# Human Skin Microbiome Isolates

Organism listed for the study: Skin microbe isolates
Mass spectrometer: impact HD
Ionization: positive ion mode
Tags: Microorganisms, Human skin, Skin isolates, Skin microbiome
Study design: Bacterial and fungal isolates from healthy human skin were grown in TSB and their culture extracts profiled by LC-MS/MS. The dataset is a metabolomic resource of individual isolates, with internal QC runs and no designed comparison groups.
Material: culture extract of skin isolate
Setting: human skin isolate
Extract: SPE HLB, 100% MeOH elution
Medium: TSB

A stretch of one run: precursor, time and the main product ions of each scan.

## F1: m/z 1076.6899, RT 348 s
weak (up to 15%): 594.3387 686.4575 707.4330 708.4377 709.4286 832.5095 833.5150 836.4702 837.4714 963.6105 1074.6758
strong (over 15%): 1076.6896

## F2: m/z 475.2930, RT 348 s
weak (up to 15%): 309.0995 325.1129 419.2261 473.2822
strong (over 15%): 251.0339 252.0382 307.0987 308.1033 363.1642 364.1694

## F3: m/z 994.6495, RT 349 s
weak (up to 15%): 199.1638 229.1033
strong (over 15%): 227.1606 310.1910 328.1806 342.1934 423.2784 441.2727 536.3657 554.3727 653.4478 685.4501 686.4521 994.6490

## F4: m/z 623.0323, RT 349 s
weak (up to 15%): 289.9324 331.9451 351.9513 413.9719 457.9794 541.0074
strong (over 15%): 393.9643 415.9652 455.9828 475.9886 477.9856 540.0038 558.0150 623.0314

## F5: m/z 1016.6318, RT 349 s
weak (up to 15%): 707.4340 772.4554
strong (over 15%): 1016.6312

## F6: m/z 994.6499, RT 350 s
strong (over 15%): 199.1639 227.1606 229.1036 310.1913 328.1800 342.1936 423.2790 441.2709 536.3653 554.3746 653.4475 685.4509 686.4534 994.6492

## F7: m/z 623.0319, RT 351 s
weak (up to 15%): 289.9323 331.9452 351.9518 415.9657 457.9788 541.0076
strong (over 15%): 393.9636 413.9729 455.9823 475.9899 477.9857 540.0043 558.0154 623.0317

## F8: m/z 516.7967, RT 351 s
weak (up to 15%): 86.0695 359.7057 403.7049 461.2647 510.2543
strong (over 15%): 358.7082 359.2095 362.1971 363.1679 394.7036 395.2029 460.2511 460.7510 516.7966

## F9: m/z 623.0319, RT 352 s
weak (up to 15%): 289.9323 331.9447 351.9513 353.9458 413.9719 415.9660 541.0057
strong (over 15%): 393.9640 455.9826 475.9898 477.9855 540.0034 558.0153 623.0316

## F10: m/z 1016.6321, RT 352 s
weak (up to 15%): 707.4296 772.4570 903.5510
strong (over 15%): 1016.6327

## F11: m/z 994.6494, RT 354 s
strong (over 15%): 199.1657 227.1597 229.1030 310.1925 328.1950 342.1968 423.2818 441.2717 554.3708 653.4492 671.4333 685.4520 686.4530 994.6481

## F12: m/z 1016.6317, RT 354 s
weak (up to 15%): 772.4530 903.5447
strong (over 15%): 1016.6317

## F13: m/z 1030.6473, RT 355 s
weak (up to 15%): 707.4364 786.4653
strong (over 15%): 1030.6473

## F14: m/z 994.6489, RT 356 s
strong (over 15%): 86.0698 227.1614 300.1460 338.2237 413.2355 441.2797 554.3723 582.4092 657.4183 658.4163 671.4329 685.4463 881.5658 994.6494

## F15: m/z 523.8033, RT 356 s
weak (up to 15%): 362.6988 366.2142 374.7195 402.7153 410.7167 468.2622
strong (over 15%): 86.0701 362.1928 365.7171 401.7079 402.2127 467.2592 467.7604 523.8030

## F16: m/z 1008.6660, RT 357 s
strong (over 15%): 227.1608 324.2077 328.1781 342.2155 437.2968 441.2664 455.3059 554.3542 568.3947 667.4584 685.4507 686.4547 895.5800 1008.6656

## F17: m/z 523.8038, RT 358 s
weak (up to 15%): 86.0704 362.7002 374.7234 410.7184 411.2182
strong (over 15%): 362.1922 365.7187 366.2168 401.7099 402.2155 467.2607 467.7617 468.2632 523.8032

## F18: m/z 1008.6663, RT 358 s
strong (over 15%): 227.1611 324.2079 328.1777 342.2154 437.2964 441.2665 455.3060 550.3841 554.3556 568.3944 667.4579 685.4510 686.4539 1008.6661

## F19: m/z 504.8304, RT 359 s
weak (up to 15%): 195.1563 459.3165
strong (over 15%): 86.0697 102.0294 199.1635 201.1100 227.1576 324.2069 328.1794 342.2036 455.2994 501.3741 502.3772 503.3103

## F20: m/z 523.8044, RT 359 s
weak (up to 15%): 86.0683 137.1101 402.2122 411.2194 468.2604 510.2601 514.7930
strong (over 15%): 362.1967 365.7199 366.2165 401.7121 467.2597 467.7623 523.8050

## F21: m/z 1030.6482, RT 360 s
weak (up to 15%): 707.4344
strong (over 15%): 1030.6475

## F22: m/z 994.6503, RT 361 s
strong (over 15%): 227.1618 229.1044 324.2091 328.1775 342.2167 437.2947 441.2681 455.3047 554.3681 568.3972 671.4335 672.4372 685.4501 994.6486

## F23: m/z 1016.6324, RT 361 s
weak (up to 15%): 229.1016 324.2076 342.1987 455.2825 687.4473 699.4624 700.4699 717.4948
strong (over 15%): 1016.6314

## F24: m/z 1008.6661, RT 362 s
strong (over 15%): 227.1602 324.2077 328.1775 342.2157 437.2973 441.2667 455.3057 550.3823 554.3544 568.3931 685.4516 686.4534 895.5776 1008.6640

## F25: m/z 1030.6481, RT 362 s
weak (up to 15%): 707.4393 786.4650
strong (over 15%): 1030.6487

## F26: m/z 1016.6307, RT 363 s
weak (up to 15%): 227.1594 324.2081 342.2033 437.2963 455.2881 473.2903 550.3729 568.3960 586.3743 681.4593 909.6043 1004.6686
strong (over 15%): 699.4678 1016.6356

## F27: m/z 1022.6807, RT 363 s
strong (over 15%): 199.1635 227.1596 324.2061 342.1961 437.2952 455.2854 550.3802 568.3876 681.4786 685.4498 699.4663 700.4745 909.5942 1022.6797

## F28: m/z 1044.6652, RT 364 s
weak (up to 15%): 201.1087 328.1794 338.2255 441.2676 459.2163 468.3505 469.3531 685.4520 686.4540 687.4601 703.4088 1041.6407 1042.6464
strong (over 15%): 1044.6644

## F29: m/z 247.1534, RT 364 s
weak (up to 15%): 98.0340 107.0378 120.0577 154.0520
strong (over 15%): 124.0638 148.0655

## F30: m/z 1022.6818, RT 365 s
weak (up to 15%): 909.5957
strong (over 15%): 227.1609 328.1779 338.2235 342.1945 356.2357 441.2661 451.3123 469.3233 582.4096 681.4792 685.4500 686.4533 1022.6797

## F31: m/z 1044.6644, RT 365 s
strong (over 15%): 1044.6632

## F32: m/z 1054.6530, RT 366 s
strong (over 15%): 245.1193 352.2404 370.2517 441.2665 459.2252 465.3255 483.3416 614.3821 703.4050 704.4083 705.4069 1044.6632 1052.6295 1054.6476

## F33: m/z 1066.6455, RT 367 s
weak (up to 15%): 724.4573 725.4595 729.4149 1030.6302 1044.6659 1045.6659 1046.6700 1048.6376 1049.6298 1050.6368 1062.6229 1062.7195 1063.6305
strong (over 15%): 1066.6442

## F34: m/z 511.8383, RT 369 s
strong (over 15%): 86.0696 199.1637 201.1068 209.1757 215.0847 227.1605 229.1044 256.2512 328.1775 338.2238 342.1917 356.2363 441.2661 469.3253

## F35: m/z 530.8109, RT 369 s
weak (up to 15%): 362.1920 362.6956 418.2235 475.2761 510.2581
strong (over 15%): 86.0692 372.7271 373.2253 408.7200 409.2201 417.7321 474.2679 474.7675 530.8126

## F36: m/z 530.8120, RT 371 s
weak (up to 15%): 362.1909 362.6949 373.7283 475.2750 529.2968
strong (over 15%): 86.0699 372.7263 373.2234 408.7220 409.2185 417.7291 474.2711 474.7703 530.8093

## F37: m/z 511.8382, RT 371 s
strong (over 15%): 84.0177 86.0693 102.0289 199.1635 201.1080 209.1741 227.1622 229.1036 256.2511 283.2508 328.1767 338.2229 356.2397 441.2673

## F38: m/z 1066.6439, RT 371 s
weak (up to 15%): 724.4664 729.4260 968.6470 1030.6071 1044.6621 1045.6727 1046.6769 1047.6732 1048.6313 1049.6343 1050.6339 1052.6324 1062.6262
strong (over 15%): 1066.6471

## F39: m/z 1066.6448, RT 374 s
weak (up to 15%): 685.4548 695.5106 1036.7063 1037.6996 1044.6567 1045.6677 1048.6129 1060.6884 1061.6588
strong (over 15%): 1058.6761 1059.6788 1062.6908 1063.6910 1066.6477

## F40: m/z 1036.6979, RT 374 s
weak (up to 15%): 342.1942
strong (over 15%): 227.1609 328.1777 352.2404 370.2520 441.2667 465.3293 483.3402 554.3538 596.4268 685.4515 686.4545 923.6121 1036.6985

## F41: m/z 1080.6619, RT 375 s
weak (up to 15%): 86.0687 685.4483 1036.6960 1037.6990 1058.6798 1062.6517 1063.6531 1076.6597 1077.6530
strong (over 15%): 1080.6610

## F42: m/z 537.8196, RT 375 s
weak (up to 15%): 256.2483 284.2848 380.2340 416.2304 416.7271 482.2780 510.2582
strong (over 15%): 282.2674 362.1955 379.7343 415.7298 481.2784 481.7790 537.8194

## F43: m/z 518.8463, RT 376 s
strong (over 15%): 86.0692 102.0294 130.0269 199.1643 201.1070 227.1611 229.1046 245.1710 328.1773 342.1963 352.2406 370.2516 395.2566 441.2689

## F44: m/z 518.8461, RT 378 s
strong (over 15%): 84.0176 86.0698 102.0299 130.0275 199.1642 201.1065 227.1612 229.1032 328.1746 342.1930 352.2422 370.2507 441.2644 483.3393

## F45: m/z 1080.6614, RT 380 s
weak (up to 15%): 729.4275 738.4796 1045.6479 1058.6719 1059.6768 1060.6837 1062.6470 1063.6473 1064.6652 1072.6984 1076.6467 1077.6963 1078.2863
strong (over 15%): 1080.6587

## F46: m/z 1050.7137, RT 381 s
strong (over 15%): 227.1611 342.1941 352.2409 455.2819 465.3286 483.3393 568.3703 596.4260 699.4661 700.4699 937.6301 1046.6702 1047.6713 1050.7140

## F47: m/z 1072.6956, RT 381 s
weak (up to 15%): 721.4453 828.5219 1058.6771 1059.6829 1060.6805 1068.6558
strong (over 15%): 1072.6957

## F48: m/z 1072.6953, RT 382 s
weak (up to 15%): 721.4515 1058.6801 1059.6805
strong (over 15%): 1072.6952

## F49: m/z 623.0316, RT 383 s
weak (up to 15%): 289.9333 331.9447 351.9518 413.9716 415.9674 457.9780 541.0062
strong (over 15%): 393.9645 455.9821 475.9890 477.9853 540.0037 558.0145 623.0314

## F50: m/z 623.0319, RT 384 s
weak (up to 15%): 289.9331 331.9441 351.9527 457.9808 541.0078
strong (over 15%): 393.9650 413.9725 415.9666 455.9828 475.9901 477.9856 540.0040 558.0156 623.0313

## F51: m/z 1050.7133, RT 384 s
strong (over 15%): 86.0692 199.1638 227.1607 342.1935 352.2411 441.2638 455.2829 483.3403 596.4254 685.4490 699.4670 700.4670 937.6279 1050.7128

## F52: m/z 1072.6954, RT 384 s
weak (up to 15%): 1058.6843 1059.6863 1060.6970
strong (over 15%): 1072.6951

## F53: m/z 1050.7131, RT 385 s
strong (over 15%): 86.0699 227.1607 229.1038 328.1785 342.1943 366.2568 384.2682 441.2653 479.3441 497.3541 610.4422 685.4512 686.4536 1050.7120

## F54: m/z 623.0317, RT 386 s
weak (up to 15%): 289.9323 331.9459 351.9514 413.9713 415.9670 457.9772 541.0060
strong (over 15%): 393.9641 455.9828 475.9904 477.9853 540.0040 558.0157 623.0317

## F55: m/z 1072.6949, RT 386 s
weak (up to 15%): 828.5100 1058.6774 1059.6791
strong (over 15%): 1072.6956

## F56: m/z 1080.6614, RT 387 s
weak (up to 15%): 729.4106 1058.6770 1059.6813 1060.6821 1062.6544 1063.6508 1064.6475 1072.6987 1073.6873 1076.6506 1076.7090 1077.7063
strong (over 15%): 1080.6597

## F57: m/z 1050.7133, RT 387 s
weak (up to 15%): 229.1036
strong (over 15%): 227.1609 328.1783 342.1935 366.2568 384.2676 441.2656 479.3444 497.3549 554.3540 610.4410 685.4504 686.4545 1050.7120

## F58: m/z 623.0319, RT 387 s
weak (up to 15%): 289.9327 331.9448 351.9525 413.9710 457.9808 541.0081
strong (over 15%): 393.9642 415.9667 455.9821 475.9897 477.9859 540.0036 558.0153 623.0322

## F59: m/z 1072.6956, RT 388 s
weak (up to 15%): 1058.6757
strong (over 15%): 1072.6949

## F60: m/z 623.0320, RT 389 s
weak (up to 15%): 289.9331 351.9521 415.9667 457.9798 541.0051
strong (over 15%): 331.9446 393.9635 413.9709 455.9837 475.9903 477.9865 540.0037 558.0136 623.0314

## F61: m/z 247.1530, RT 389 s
weak (up to 15%): 83.0337 107.0350 120.0576 125.0667 154.0516 165.0961
strong (over 15%): 124.0639 148.0662

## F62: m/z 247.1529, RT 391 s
weak (up to 15%): 70.0374 120.0581 125.0676 148.0668 149.0709 154.0521 165.0903
strong (over 15%): 124.0640

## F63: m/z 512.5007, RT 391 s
weak (up to 15%): 121.0792 135.0587 228.2175 257.2545 284.2568 311.2872
strong (over 15%): 256.2502 283.2523 512.5005

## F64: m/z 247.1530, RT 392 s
weak (up to 15%): 83.0320 107.0357 120.0563 125.0666 154.0558 165.0957 189.0957
strong (over 15%): 124.0640 148.0659

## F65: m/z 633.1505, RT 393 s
weak (up to 15%): 159.0745 176.9786 194.9848 224.0500 225.0467 356.0644 439.3692 631.4771
strong (over 15%): 633.1498

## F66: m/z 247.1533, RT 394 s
weak (up to 15%): 107.0369 120.0577 125.0683 154.0525 165.0965 172.0941
strong (over 15%): 124.0635 148.0666

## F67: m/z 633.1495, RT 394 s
weak (up to 15%): 184.8701 194.9841 211.1327 225.0500 284.9994 299.0534 300.0492 301.0482 355.0641 357.0689 361.0247 631.4138 631.4759
strong (over 15%): 633.1512

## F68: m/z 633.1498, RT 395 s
weak (up to 15%): 123.0208 194.9843 223.0476 286.9976 299.0494 301.0504 329.2350 355.0607 357.0636 361.0155 631.3387 631.4203 631.5127
strong (over 15%): 633.1504

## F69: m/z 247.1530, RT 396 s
weak (up to 15%): 70.0366 83.0331 98.0358 107.0385 120.0573 125.0636 154.0533 165.0956
strong (over 15%): 124.0639 148.0663

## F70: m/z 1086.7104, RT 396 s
weak (up to 15%): 707.4437
strong (over 15%): 1086.7108

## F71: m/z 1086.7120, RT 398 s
weak (up to 15%): 845.5208 1082.6587 1083.6605
strong (over 15%): 1086.7065

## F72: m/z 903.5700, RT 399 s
weak (up to 15%): 194.9880 523.4714 739.4583 740.4568 845.5318 901.4542 901.5508
strong (over 15%): 903.5707

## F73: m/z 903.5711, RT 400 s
weak (up to 15%): 187.0399 194.9862 284.8033 523.4729 739.4500 740.4376 741.5195 845.5382 901.5602
strong (over 15%): 903.5703

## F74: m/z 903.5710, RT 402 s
weak (up to 15%): 194.9851 198.9603 523.4658 739.4479 740.4480 901.5547
strong (over 15%): 903.5685

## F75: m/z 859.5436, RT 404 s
weak (up to 15%): 197.0675 283.0075 299.2486
strong (over 15%): 859.5419

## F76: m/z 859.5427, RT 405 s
weak (up to 15%): 697.4880
strong (over 15%): 859.5435

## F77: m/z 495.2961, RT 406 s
weak (up to 15%): 116.0484 121.0799 123.0176 149.0365 177.0697 181.0646 184.8731 493.1988 493.2360 493.2766 493.3518
strong (over 15%): 495.2971

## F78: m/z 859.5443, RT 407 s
strong (over 15%): 859.5430

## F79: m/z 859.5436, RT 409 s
weak (up to 15%): 857.2260
strong (over 15%): 859.5439

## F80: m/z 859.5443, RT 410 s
weak (up to 15%): 283.0074 299.2509 812.4536
strong (over 15%): 859.5433

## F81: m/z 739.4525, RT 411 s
weak (up to 15%): 176.9741 194.9837 199.9586 216.9682 236.9301 287.1850 423.1822 475.2338 476.2524 497.2211 737.4451 737.5005
strong (over 15%): 198.9586 739.4534

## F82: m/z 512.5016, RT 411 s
weak (up to 15%): 88.0475 181.0646 228.2193 274.2647 284.2556 311.2791 312.2899 403.7773 441.1999 509.2526
strong (over 15%): 256.2514 257.2546 283.2520 512.4995

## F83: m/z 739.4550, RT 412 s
weak (up to 15%): 194.9855 216.9695 287.1822 423.1787 475.2356 497.2264 550.5143 551.4959 665.4251 737.5084
strong (over 15%): 198.9579 739.4507

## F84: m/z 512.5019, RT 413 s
weak (up to 15%): 102.1024 184.8708 191.0496 211.0828 228.2170 274.2601 307.1385 509.3140 510.3143
strong (over 15%): 256.2495 257.2552 283.2516 284.2566 512.5009

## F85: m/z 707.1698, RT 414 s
weak (up to 15%): 194.9849 223.0486 284.8043 300.0545 355.0588 357.0622 359.0198 360.0255 371.0894 510.4569 523.4731 705.3823 705.5549
strong (over 15%): 707.1699

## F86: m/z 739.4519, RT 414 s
weak (up to 15%): 176.9729 184.8717 194.9871 199.9630 216.9696 287.1882 324.3236 423.1850 475.2435 497.2189 550.5159 737.5148
strong (over 15%): 198.9573 739.4531

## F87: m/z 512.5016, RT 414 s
weak (up to 15%): 88.0481 102.0674 123.0204 181.0688 184.8731 257.2536 274.2624 311.2916 509.3143 510.3091
strong (over 15%): 256.2525 283.2514 284.2554 512.5009

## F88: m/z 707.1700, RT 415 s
weak (up to 15%): 149.0238 194.9849 223.0489 301.0487 355.0696 357.0585 359.0204 431.0838 496.2683 523.4702 537.4838 607.3843 705.4514
strong (over 15%): 707.1711

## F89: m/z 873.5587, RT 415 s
weak (up to 15%): 274.9554 299.2470 573.2202 739.4427 740.4843
strong (over 15%): 873.5594

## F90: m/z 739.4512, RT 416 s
weak (up to 15%): 123.0167 216.9699 287.1826 306.3066 324.3140 475.2434 497.2216 532.5008 551.5252 568.5283 737.5016
strong (over 15%): 198.9575 550.5175 739.4531

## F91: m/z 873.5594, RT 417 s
weak (up to 15%): 274.9563 299.2491 573.2161 739.4538
strong (over 15%): 873.5598
